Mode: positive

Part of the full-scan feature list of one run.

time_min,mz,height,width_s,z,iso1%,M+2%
17.66,796.780,1.9e1,5,-,-,-
17.66,722.911,1.7e1,7,-,-,-
17.67,616.570,5.2e1,4,-,-,-
17.67,537.906,4.6e1,7,-,-,-
17.67,1246.762,4.4e1,4,-,-,-
17.67,612.550,3.5e1,5,-,-,-
17.67,215.127,2.9e1,10,-,-,-
17.67,1223.751,2.1e1,6,-,-,-
17.67,1489.723,1.7e1,4,-,-,-
17.67,976.812,1.4e1,4,-,-,-
17.68,607.594,5.0e1,10,-,-,-
17.68,1178.771,4.2e1,11,-,-,-
17.68,1081.812,4.1e1,12,-,-,-
17.68,1142.736,3.8e1,7,-,-,-
17.68,1013.826,3.8e1,7,-,-,-
17.68,536.508,3.7e1,6,-,-,-
17.68,585.497,2.9e1,4,-,-,-
17.69,1382.747,3.9e1,6,-,-,-
17.69,720.719,3.4e1,4,-,-,-
17.69,710.655,3.1e1,4,-,-,-
17.69,1346.718,2.9e1,5,-,-,-
17.69,1023.651,2.6e1,6,-,-,-
17.69,685.637,2.0e1,9,-,-,-
17.69,1693.667,1.7e1,4,-,-,-
17.70,877.842,5.4e1,5,-,-,-
17.70,945.838,4.8e1,6,-,-,-
17.70,1006.740,4.5e1,7,-,-,-
17.70,615.562,4.3e1,6,-,-,-
17.70,1149.792,3.4e1,9,-,-,-
17.70,940.795,1.9e1,4,-,-,-
17.71,692.667,5.0e1,5,-,-,-
17.71,628.579,3.6e1,3,-,-,-
17.71,1314.745,3.1e1,4,-,-,-
17.71,572.513,2.8e1,11,-,-,-
17.71,1618.619,2.3e1,5,-,-,-
17.71,712.900,2.0e1,7,-,-,-
17.72,593.572,4.5e1,8,-,-,-
17.72,601.544,4.2e1,8,-,-,-
17.72,641.573,3.5e1,7,-,-,-
17.72,575.527,3.2e1,7,-,-,-
